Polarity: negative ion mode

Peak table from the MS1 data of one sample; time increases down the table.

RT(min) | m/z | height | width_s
11.12 | 501.000 | 9.0e4 | 4
11.12 | 366.998 | 8.4e4 | 4
11.12 | 281.464 | 8.0e4 | 9
11.12 | 247.047 | 7.8e4 | 4
11.12 | 422.251 | 7.6e4 | 7
11.12 | 331.495 | 6.8e4 | 7
11.12 | 598.103 | 6.7e4 | 30
11.13 | 497.138 | 8.3e4 | 7
11.14 | 427.027 | 1.8e5 | 13
11.14 | 536.959 | 1.4e5 | 12
11.14 | 289.116 | 1.1e5 | 12
11.14 | 264.976 | 7.5e4 | 6
11.14 | 227.202 | 7.0e4 | 10
11.16 | 649.010 | 1.4e5 | 11
11.16 | 424.002 | 8.2e4 | 30
11.16 | 508.997 | 6.5e4 | 16
11.16 | 72.993 | 3.9e5 | 16
11.16 | 283.265 | 1.6e5 | 4
11.16 | 437.007 | 1.4e5 | 40
11.16 | 421.799 | 1.0e5 | 15
11.16 | 440.980 | 9.9e4 | 3
11.16 | 81.779 | 8.9e4 | 6
11.16 | 256.237 | 8.4e4 | 3
11.18 | 279.053 | 5.6e5 | 43
11.18 | 423.070 | 1.7e5 | 24
11.18 | 422.005 | 1.2e5 | 28
11.19 | 71.014 | 4.6e5 | 39
11.19 | 648.010 | 4.0e5 | 15
11.19 | 282.021 | 3.3e5 | 12
11.19 | 74.001 | 2.9e5 | 13
11.19 | 422.057 | 2.6e5 | 26
11.19 | 228.984 | 1.7e5 | 18
11.19 | 423.798 | 9.9e4 | 3
11.19 | 406.044 | 8.9e4 | 4
11.19 | 516.959 | 8.4e4 | 13
11.19 | 308.051 | 6.9e4 | 9
11.21 | 423.260 | 3.1e5 | 10
11.21 | 423.000 | 6.9e5 | 28
11.21 | 422.985 | 3.2e5 | 25
11.21 | 421.998 | 1.9e5 | 30
11.21 | 713.506 | 1.2e5 | 19
11.21 | 143.108 | 1.2e5 | 13
11.21 | 304.983 | 1.1e5 | 6
11.21 | 244.962 | 8.1e4 | 4
11.21 | 307.023 | 8.1e4 | 4
11.21 | 297.047 | 6.2e4 | 6
11.23 | 308.979 | 4.8e4 | 9
11.24 | 87.009 | 6.1e5 | 19
11.24 | 135.046 | 3.8e5 | 9
11.24 | 135.015 | 2.8e5 | 15
11.24 | 306.052 | 1.4e5 | 23
11.24 | 422.256 | 8.8e4 | 7
11.24 | 353.044 | 5.5e4 | 4
11.24 | 319.032 | 5.4e4 | 3
11.24 | 246.019 | 4.9e4 | 3
11.26 | 402.996 | 3.3e5 | 16
11.26 | 135.074 | 6.5e5 | 6
11.26 | 104.035 | 3.0e5 | 16
11.26 | 166.054 | 1.6e5 | 9
11.26 | 130.051 | 9.7e4 | 7
11.26 | 233.155 | 8.4e4 | 4
11.26 | 227.202 | 8.0e4 | 4
11.26 | 422.968 | 6.3e4 | 9
11.26 | 389.017 | 6.0e4 | 7
11.28 | 423.996 | 9.5e4 | 33
11.29 | 424.055 | 3.4e5 | 5
11.29 | 207.092 | 2.5e5 | 7
11.29 | 219.176 | 2.5e5 | 408
11.29 | 408.032 | 2.3e5 | 29
11.29 | 113.024 | 1.8e5 | 99
11.29 | 73.029 | 1.6e5 | 28
11.29 | 290.008 | 1.4e5 | 21
11.29 | 333.067 | 1.3e5 | 12
11.29 | 423.078 | 1.2e5 | 22
11.29 | 280.056 | 7.8e4 | 6
11.29 | 233.011 | 7.3e4 | 6
11.29 | 277.057 | 5.8e4 | 7
11.31 | 362.042 | 6.4e5 | 21
11.31 | 406.032 | 3.9e5 | 42
11.31 | 157.012 | 3.4e5 | 46
11.31 | 105.758 | 2.5e5 | 39
11.31 | 417.042 | 2.0e5 | 18
11.31 | 135.047 | 2.0e5 | 6
11.31 | 362.052 | 8.7e4 | 9
11.31 | 527.066 | 8.5e4 | 12
11.31 | 536.068 | 6.5e4 | 9
11.31 | 256.237 | 6.2e4 | 13
11.34 | 207.007 | 4.9e5 | 7
11.34 | 364.042 | 3.8e5 | 20
11.34 | 176.021 | 3.7e5 | 15
11.34 | 319.045 | 1.3e5 | 10
11.34 | 218.024 | 1.1e5 | 6
11.34 | 474.976 | 6.0e4 | 7
11.34 | 392.028 | 4.6e4 | 13
11.36 | 459.001 | 2.6e5 | 42
11.36 | 449.034 | 1.2e5 | 10
11.36 | 438.009 | 8.3e4 | 6
11.36 | 244.971 | 7.7e4 | 6
11.36 | 385.009 | 6.7e4 | 32
11.36 | 105.509 | 5.6e4 | 12
11.38 | 438.023 | 2.7e5 | 39
11.38 | 352.041 | 1.3e5 | 48
11.39 | 426.031 | 3.8e5 | 27
11.39 | 423.061 | 3.5e5 | 33
11.39 | 88.986 | 1.9e5 | 39
11.39 | 422.051 | 1.8e5 | 25
11.39 | 157.124 | 1.6e5 | 438
11.39 | 78.959 | 1.4e5 | 15
11.39 | 101.005 | 1.2e5 | 15
11.39 | 421.796 | 9.4e4 | 19
11.39 | 429.088 | 9.3e4 | 11
11.39 | 326.974 | 6.8e4 | 6
11.39 | 422.251 | 6.4e4 | 12
11.39 | 501.000 | 6.2e4 | 4
11.39 | 423.794 | 6.1e4 | 9
11.39 | 307.034 | 5.2e4 | 6
11.39 | 328.938 | 5.0e4 | 4
11.39 | 291.036 | 4.9e4 | 4
11.41 | 241.012 | 3.0e5 | 12
11.41 | 432.091 | 6.5e4 | 15
11.41 | 425.081 | 4.7e5 | 13
11.41 | 742.072 | 9.5e4 | 7
11.41 | 259.023 | 9.0e4 | 12
11.41 | 633.105 | 7.1e4 | 4
11.41 | 157.051 | 6.4e4 | 195
11.41 | 233.031 | 6.0e4 | 4
11.41 | 647.167 | 4.8e4 | 4
11.44 | 227.202 | 7.0e4 | 20
11.44 | 423.086 | 4.8e4 | 4
11.44 | 422.074 | 4.6e4 | 7
11.46 | 154.975 | 2.0e5 | 16
11.46 | 655.086 | 7.1e4 | 12
11.46 | 689.009 | 5.0e4 | 12
11.49 | 112.988 | 3.2e5 | 4
11.49 | 362.998 | 2.9e5 | 12
11.49 | 423.247 | 2.3e5 | 16
11.49 | 422.786 | 1.6e5 | 6
11.49 | 135.040 | 1.5e5 | 7
11.49 | 80.965 | 1.3e5 | 426
11.49 | 422.976 | 9.8e4 | 15
11.49 | 138.038 | 5.7e4 | 7
11.51 | 285.073 | 2.7e5 | 13
11.51 | 87.009 | 4.2e5 | 10
11.51 | 184.986 | 3.3e5 | 21
11.51 | 452.994 | 1.8e5 | 38
11.51 | 341.074 | 1.8e5 | 14
11.51 | 129.031 | 1.7e5 | 325
11.51 | 511.106 | 9.3e4 | 12
11.51 | 380.016 | 7.4e4 | 12
11.51 | 143.072 | 6.6e4 | 9
11.51 | 127.999 | 6.3e4 | 9
11.51 | 556.980 | 5.6e4 | 3
11.54 | 422.960 | 5.2e4 | 4
11.54 | 279.042 | 5.1e4 | 8
11.54 | 451.074 | 4.7e4 | 14
11.54 | 230.987 | 4.6e4 | 4
11.56 | 533.088 | 9.6e4 | 15
11.56 | 402.012 | 1.3e5 | 14
11.56 | 304.087 | 1.2e5 | 12
11.56 | 129.056 | 7.5e4 | 107
11.56 | 125.024 | 6.4e4 | 6
11.56 | 230.000 | 5.7e4 | 9
11.56 | 128.997 | 4.9e4 | 7
11.58 | 275.089 | 6.5e4 | 12
11.59 | 134.989 | 5.6e5 | 21
11.59 | 422.800 | 1.7e5 | 6
11.59 | 424.055 | 1.6e5 | 11
11.59 | 310.989 | 1.3e5 | 21
11.59 | 101.005 | 9.2e4 | 12
11.59 | 233.155 | 6.2e4 | 3
11.59 | 206.031 | 6.2e4 | 9
11.59 | 152.036 | 5.6e4 | 264
11.59 | 232.041 | 5.1e4 | 7
11.59 | 464.147 | 4.6e4 | 11
11.61 | 135.037 | 2.7e5 | 18
11.61 | 134.047 | 8.6e4 | 6
11.61 | 683.000 | 6.9e4 | 23
11.64 | 87.009 | 5.0e5 | 8
11.64 | 134.987 | 3.5e5 | 6
11.64 | 334.011 | 2.7e5 | 11
11.64 | 423.254 | 2.0e5 | 12
11.64 | 404.029 | 1.5e5 | 21
11.64 | 238.979 | 6.8e4 | 12
11.64 | 929.304 | 6.5e4 | 15
11.64 | 421.792 | 4.6e4 | 6
11.66 | 335.043 | 4.7e5 | 21
11.66 | 242.031 | 7.0e4 | 15
11.66 | 263.022 | 5.5e4 | 11
11.66 | 228.997 | 5.6e5 | 48
11.66 | 151.040 | 5.3e5 | 387
11.66 | 135.073 | 3.5e5 | 5
11.66 | 135.039 | 1.4e5 | 8
11.66 | 149.046 | 7.4e4 | 62
11.66 | 112.999 | 7.3e4 | 166
11.66 | 235.046 | 7.1e4 | 15
11.66 | 445.005 | 7.0e4 | 30
11.66 | 387.016 | 6.5e4 | 8
11.66 | 145.051 | 5.4e4 | 56
11.66 | 308.979 | 5.1e4 | 6
11.66 | 90.028 | 5.0e4 | 18
11.66 | 340.072 | 4.8e4 | 12
11.68 | 334.047 | 1.3e5 | 22
11.69 | 135.025 | 6.9e5 | 14
11.69 | 667.026 | 1.7e5 | 30
11.69 | 149.009 | 1.5e5 | 14
11.69 | 535.085 | 1.2e5 | 12
11.69 | 365.021 | 9.8e4 | 19
11.69 | 185.112 | 9.6e4 | 304
11.69 | 96.009 | 7.2e4 | 99
11.69 | 534.996 | 6.9e4 | 11
11.69 | 114.056 | 6.6e4 | 57
11.69 | 259.023 | 6.6e4 | 8
11.69 | 143.072 | 6.5e4 | 177
11.69 | 102.020 | 5.7e4 | 64
11.69 | 364.053 | 4.8e4 | 14
11.71 | 365.035 | 1.9e5 | 23
11.71 | 371.540 | 1.1e5 | 3
11.71 | 336.047 | 1.1e5 | 7
11.71 | 199.171 | 8.8e4 | 279
11.71 | 465.090 | 8.5e4 | 26
11.71 | 134.047 | 7.0e4 | 6
11.71 | 121.041 | 5.5e4 | 40
11.71 | 138.038 | 5.2e4 | 9
11.73 | 395.029 | 9.0e4 | 29
11.74 | 568.073 | 1.8e5 | 11
11.74 | 293.050 | 1.7e5 | 23
11.74 | 424.055 | 8.7e4 | 11
11.74 | 135.040 | 8.3e4 | 8
11.74 | 643.120 | 6.6e4 | 14
11.74 | 318.047 | 6.2e4 | 23
11.74 | 88.041 | 5.8e4 | 14
11.74 | 159.030 | 5.6e4 | 15
11.74 | 122.025 | 5.0e4 | 24
11.74 | 336.058 | 4.5e4 | 29
11.76 | 239.004 | 1.1e5 | 26
11.76 | 72.993 | 1.1e5 | 8
11.76 | 81.046 | 8.2e4 | 188
11.76 | 135.013 | 8.2e4 | 6
11.76 | 177.041 | 5.7e4 | 50
11.76 | 423.260 | 5.5e4 | 6
11.76 | 123.902 | 5.3e4 | 17
11.76 | 360.049 | 4.7e4 | 11
11.79 | 168.982 | 1.9e5 | 11
11.79 | 130.015 | 5.2e4 | 12
11.81 | 291.088 | 4.6e4 | 14
11.81 | 95.980 | 1.5e5 | 442
11.81 | 439.035 | 1.2e5 | 9
11.81 | 96.978 | 1.0e5 | 349
11.81 | 135.046 | 7.9e4 | 15
11.81 | 465.983 | 7.7e4 | 14
11.81 | 288.084 | 4.9e4 | 11
11.83 | 483.044 | 1.0e5 | 10
11.84 | 424.042 | 6.4e5 | 9
11.84 | 267.036 | 5.4e5 | 15
11.84 | 440.999 | 1.3e5 | 10
11.84 | 819.172 | 1.1e5 | 12
11.84 | 138.020 | 1.0e5 | 318
11.84 | 161.046 | 6.5e4 | 169
11.84 | 232.010 | 6.0e4 | 12
11.84 | 348.058 | 5.2e4 | 17
11.84 | 157.087 | 5.0e4 | 210
11.86 | 71.014 | 3.0e5 | 294
11.86 | 417.054 | 9.5e4 | 11
11.86 | 321.047 | 8.9e4 | 23
11.86 | 134.048 | 8.2e4 | 17
11.86 | 374.998 | 6.6e4 | 9
11.89 | 87.009 | 4.6e5 | 5
11.89 | 841.157 | 2.3e5 | 14
11.89 | 100.988 | 1.3e5 | 21
11.89 | 279.036 | 1.1e5 | 17
11.89 | 142.051 | 8.5e4 | 276
11.89 | 205.036 | 8.0e4 | 14
11.89 | 167.045 | 7.3e4 | 14
11.89 | 148.034 | 6.1e4 | 106
11.91 | 393.049 | 8.3e4 | 23
11.91 | 611.108 | 5.0e4 | 9
11.92 | 166.044 | 2.9e5 | 17
11.92 | 408.060 | 2.2e5 | 53
11.92 | 390.982 | 1.3e5 | 30
11.92 | 337.042 | 1.3e5 | 16
11.92 | 88.966 | 1.2e5 | 6
11.92 | 416.944 | 1.2e5 | 18
11.92 | 88.985 | 1.1e5 | 5
11.92 | 93.035 | 6.4e4 | 390
11.92 | 102.028 | 6.2e4 | 64
11.92 | 88.983 | 5.5e4 | 12
11.92 | 333.029 | 5.2e4 | 10
11.92 | 353.054 | 4.9e4 | 12
11.92 | 83.025 | 4.7e4 | 31
11.94 | 338.967 | 4.4e5 | 13
11.94 | 304.000 | 2.7e5 | 15
11.94 | 312.008 | 1.8e5 | 23
11.94 | 306.067 | 2.0e5 | 13
11.94 | 667.067 | 1.7e5 | 16
11.94 | 306.016 | 1.6e5 | 15
11.94 | 166.975 | 1.3e5 | 20
11.94 | 247.007 | 1.1e5 | 11
11.94 | 340.983 | 1.0e5 | 11
11.94 | 619.152 | 9.0e4 | 14
11.94 | 171.103 | 6.6e4 | 270
11.94 | 235.027 | 6.3e4 | 15
11.94 | 318.993 | 5.9e4 | 15
11.94 | 126.020 | 5.7e4 | 122
11.94 | 635.129 | 4.5e4 | 14
11.96 | 308.575 | 4.8e4 | 12
11.97 | 308.073 | 2.6e5 | 14
11.97 | 88.985 | 1.9e5 | 5
11.97 | 88.966 | 1.6e5 | 6
11.97 | 161.027 | 1.2e5 | 18
11.97 | 134.989 | 8.0e4 | 18
11.97 | 616.153 | 7.0e4 | 12
11.97 | 149.955 | 5.1e4 | 12
11.99 | 633.131 | 4.2e5 | 14
11.99 | 618.159 | 2.0e5 | 14
11.99 | 322.972 | 1.6e5 | 14
11.99 | 88.965 | 1.4e5 | 6
11.99 | 588.076 | 1.2e5 | 14
11.99 | 135.025 | 1.1e5 | 6
11.99 | 323.007 | 7.8e4 | 15
11.99 | 426.023 | 6.0e4 | 20
11.99 | 452.083 | 5.9e4 | 13
11.99 | 318.980 | 5.7e4 | 11
12.02 | 381.049 | 6.4e5 | 19
12.02 | 221.939 | 2.4e5 | 11
12.02 | 128.968 | 1.6e5 | 14
12.02 | 78.959 | 7.6e4 | 21
12.02 | 278.016 | 7.2e4 | 9
12.02 | 232.015 | 7.1e4 | 15
12.02 | 200.953 | 5.0e4 | 11
12.04 | 226.933 | 6.8e4 | 9
12.04 | 233.011 | 3.0e5 | 15
12.04 | 209.976 | 2.9e5 | 15
12.04 | 270.939 | 2.7e5 | 15
12.04 | 110.970 | 1.6e5 | 17
12.04 | 380.053 | 1.6e5 | 21
12.04 | 290.948 | 1.5e5 | 11
12.04 | 299.917 | 1.5e5 | 6
12.04 | 204.980 | 1.3e5 | 11
12.04 | 300.914 | 1.1e5 | 7
12.04 | 376.895 | 1.0e5 | 9
12.04 | 427.074 | 9.3e4 | 45
12.04 | 269.943 | 9.0e4 | 11
12.04 | 88.985 | 8.4e4 | 11
12.04 | 263.005 | 6.8e4 | 9
12.04 | 211.972 | 6.0e4 | 12
12.04 | 314.007 | 5.9e4 | 20
12.04 | 308.015 | 5.8e4 | 14
12.04 | 158.010 | 5.3e4 | 37
12.04 | 212.970 | 5.2e4 | 11
12.04 | 154.948 | 5.1e4 | 14
12.04 | 291.017 | 4.7e4 | 14
12.06 | 554.125 | 8.9e4 | 13
12.06 | 348.917 | 5.5e4 | 14
12.07 | 128.036 | 5.7e5 | 285
12.07 | 88.966 | 1.7e5 | 9
12.07 | 200.966 | 1.5e5 | 15
12.07 | 132.995 | 1.3e5 | 14
12.07 | 143.108 | 1.1e5 | 416
12.07 | 186.965 | 8.9e4 | 17
12.07 | 366.928 | 8.4e4 | 14
12.07 | 269.015 | 6.8e4 | 18
12.07 | 82.030 | 5.6e4 | 360
12.07 | 276.073 | 5.2e4 | 13
12.09 | 426.070 | 5.7e5 | 48
12.09 | 112.988 | 4.0e5 | 57
12.09 | 265.020 | 3.9e5 | 20
12.09 | 594.927 | 2.9e5 | 13
12.09 | 281.015 | 2.8e5 | 23
12.09 | 273.006 | 2.4e5 | 14
12.09 | 248.974 | 2.2e5 | 63
12.09 | 287.954 | 1.9e5 | 13
12.09 | 425.073 | 1.3e5 | 40
12.09 | 113.036 | 1.2e5 | 316
12.09 | 275.018 | 1.2e5 | 12
12.09 | 261.073 | 1.2e5 | 14
12.09 | 289.001 | 1.1e5 | 13
12.09 | 289.949 | 1.0e5 | 12
12.09 | 130.051 | 9.8e4 | 117
12.09 | 382.052 | 9.1e4 | 21
12.09 | 558.040 | 8.4e4 | 8
12.09 | 171.139 | 8.1e4 | 324
12.09 | 115.077 | 7.3e4 | 283
12.09 | 400.984 | 6.1e4 | 8
12.09 | 238.979 | 5.9e4 | 20
12.09 | 616.909 | 5.8e4 | 11
12.09 | 272.010 | 5.6e4 | 9
12.09 | 175.017 | 4.7e4 | 9
12.09 | 122.025 | 4.6e4 | 342
12.09 | 306.077 | 4.6e4 | 9
12.11 | 407.064 | 6.8e4 | 36
12.12 | 408.024 | 4.7e4 | 11
12.14 | 204.999 | 4.5e5 | 20
12.14 | 217.036 | 9.3e4 | 21
12.14 | 247.057 | 9.1e4 | 12
12.14 | 152.044 | 5.9e4 | 37
12.14 | 303.036 | 4.5e4 | 11
12.16 | 402.996 | 4.2e5 | 17
12.16 | 427.055 | 2.3e5 | 17
12.17 | 252.960 | 1.2e5 | 14
12.17 | 111.020 | 1.2e5 | 41
